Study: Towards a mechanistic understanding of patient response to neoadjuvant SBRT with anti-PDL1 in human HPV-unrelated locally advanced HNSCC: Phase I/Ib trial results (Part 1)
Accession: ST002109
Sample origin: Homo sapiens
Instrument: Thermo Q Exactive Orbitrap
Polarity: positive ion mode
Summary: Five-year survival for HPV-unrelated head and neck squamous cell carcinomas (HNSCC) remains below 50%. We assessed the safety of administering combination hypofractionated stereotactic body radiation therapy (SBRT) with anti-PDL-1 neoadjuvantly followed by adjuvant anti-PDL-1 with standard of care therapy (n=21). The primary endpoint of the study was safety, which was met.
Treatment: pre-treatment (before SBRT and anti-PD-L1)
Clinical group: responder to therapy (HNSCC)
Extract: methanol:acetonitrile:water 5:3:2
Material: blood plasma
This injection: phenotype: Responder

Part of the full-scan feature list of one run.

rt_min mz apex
2.66 147.077 1.1e4
2.66 169.145 7.8e3
2.67 797.586 1.2e4
2.67 832.581 8.2e3
2.69 352.321 1.9e4
2.69 281.052 1.2e4
2.69 166.061 1.2e4
2.69 115.076 1.1e4
2.69 126.074 1.1e4
2.69 390.112 1.1e4
2.69 79.042 9.5e3
2.69 67.030 8.7e3
2.69 105.091 8.0e3
2.70 570.457 1.3e4
2.70 86.072 9.7e3
2.70 130.098 8.0e3
2.70 89.060 7.9e3
2.70 182.081 7.8e3
2.70 70.041 6.8e3
2.71 83.487 1.5e4
2.73 96.922 1.9e4
2.74 281.247 2.4e4
2.74 114.043 1.3e4
2.74 162.066 1.3e4
2.74 142.050 1.3e4
2.74 669.175 1.3e4
2.74 612.167 1.2e4
2.74 356.070 1.2e4
2.74 87.045 1.2e4
2.74 122.925 1.1e4
2.74 160.080 1.1e4
2.74 101.048 1.1e4
2.74 595.135 1.1e4
2.74 763.594 1.0e4
2.74 180.113 9.6e3
2.74 391.284 9.0e3
2.74 248.059 7.9e3
2.74 554.176 7.9e4
2.74 526.431 2.5e4
2.74 482.405 2.2e4
2.74 438.379 2.2e4
2.74 394.353 2.1e4
2.74 350.326 1.2e4
2.74 702.562 1.2e4
2.74 744.552 1.2e4
2.74 518.322 1.1e4
2.74 538.149 1.0e4
2.74 543.324 9.5e3
2.74 339.345 9.4e3
2.74 776.606 9.3e3
2.74 802.533 8.5e3
2.75 83.487 1.4e4
2.75 227.154 1.0e4
2.75 132.003 8.5e3
2.75 133.076 6.2e3
2.76 523.359 1.6e4
2.76 832.582 9.4e3
2.76 767.576 8.0e3
2.76 226.216 7.3e3
2.76 797.585 1.2e4
2.76 169.145 1.1e4
2.76 812.614 8.6e3
2.77 124.059 1.2e4
2.77 128.043 9.4e3
2.78 228.232 1.1e4
2.79 269.226 4.5e4
2.80 83.040 2.6e4
2.80 113.060 6.1e4
2.80 182.081 8.9e3
2.80 140.036 8.5e3
2.80 176.101 8.1e3
2.80 179.056 7.6e3
2.81 429.089 7.8e3
2.82 675.542 1.0e4
2.82 138.906 9.3e3
2.82 241.074 8.7e3
2.83 127.039 1.2e5
2.83 143.034 6.1e4
2.83 152.071 1.7e4
2.83 178.097 1.2e4
2.83 367.991 1.1e4
2.83 116.053 9.5e3
2.83 281.051 8.8e3
2.84 86.084 1.4e4
2.84 145.097 1.1e4
2.84 141.015 1.1e4
2.84 139.158 1.0e4
2.84 142.134 9.9e3
2.85 85.068 1.8e4
2.86 70.030 1.0e4
2.86 89.060 9.3e3
2.87 82.638 2.2e4
2.87 112.896 2.2e4
2.87 105.111 2.0e4
2.87 100.113 1.3e4
2.88 79.042 1.2e4
2.88 133.076 1.1e4
2.88 81.018 1.1e4
2.89 85.053 1.1e4
2.89 227.154 1.4e4
2.89 281.165 1.2e4
2.89 130.098 9.2e3
2.90 522.356 4.6e4
2.91 804.551 3.7e4
2.91 798.537 1.2e4
2.91 543.325 1.2e4
2.91 115.070 9.1e3
2.91 166.086 9.7e3
2.91 281.051 9.7e3
2.92 129.046 1.7e4
2.92 161.078 1.3e4
2.92 127.074 1.0e4
2.93 265.252 2.3e4
2.93 742.535 1.2e4
2.94 299.258 1.7e4
2.94 595.135 1.3e4
2.94 156.065 1.2e4
2.94 207.033 1.1e4
2.94 155.107 8.4e3
2.95 113.060 5.2e4
2.95 264.090 1.8e4
2.95 180.065 1.2e4
2.95 127.062 1.1e4
2.95 120.081 8.3e3
2.96 121.040 1.1e4
2.97 86.037 1.3e4
2.97 196.119 1.1e4
2.98 164.094 1.4e4
2.98 99.044 1.0e4
2.98 238.130 1.3e5
2.98 113.060 6.0e4
2.98 152.071 1.6e4
2.98 112.040 1.6e4
2.98 160.087 1.3e4
2.98 391.284 1.2e4
2.98 356.070 1.1e4
2.98 215.128 1.0e4
2.98 85.053 1.0e4
2.99 127.074 1.5e4
2.99 164.069 1.3e4
2.99 166.086 1.1e4
2.99 142.123 9.6e3
3.00 226.180 3.8e4
3.00 100.113 1.2e4
3.00 151.070 1.2e4
3.00 94.041 1.2e4
3.00 771.570 1.0e4
3.00 209.153 2.1e4
3.00 88.096 1.3e4
3.01 112.063 1.3e5
3.01 134.045 2.1e4
3.01 131.053 1.8e4
3.01 76.059 1.7e4
3.01 100.087 1.7e4
3.01 86.084 1.7e4
3.01 148.074 1.7e4
3.01 245.114 1.5e4
3.01 115.076 1.5e4
3.01 127.106 1.5e4
3.01 229.120 1.5e4
3.01 222.098 1.4e4
3.01 85.062 1.3e4
3.01 178.072 1.2e4
3.01 197.067 1.2e4
3.01 140.126 1.0e4
3.02 829.553 1.5e4
3.02 164.118 1.1e4
3.02 90.092 1.0e4
3.03 536.165 5.9e4
3.03 227.154 1.8e4
3.03 122.084 1.8e4
3.03 153.066 1.6e4
3.03 136.076 1.6e4
3.03 186.131 1.4e4
3.03 795.569 1.2e4
3.03 184.957 1.2e4
3.03 140.035 1.0e4
3.03 160.080 1.3e4
3.05 113.060 4.9e4
3.05 85.048 1.8e4
3.05 125.059 1.4e4
3.06 228.196 5.9e4
3.06 244.191 4.2e4
3.06 70.030 1.7e4
3.06 110.080 1.0e4
3.07 104.107 2.6e5
3.07 757.555 1.6e4
3.07 155.118 1.2e4
3.07 199.988 1.4e4
3.07 109.102 1.2e4
3.08 108.045 2.2e4
3.08 121.051 1.5e4
3.08 201.101 1.5e4
3.08 142.050 1.4e4
3.08 127.074 1.4e4
3.08 281.247 1.3e4
3.09 111.056 1.6e5
3.09 83.040 3.8e4
3.09 82.638 3.4e4
3.09 83.487 3.4e4
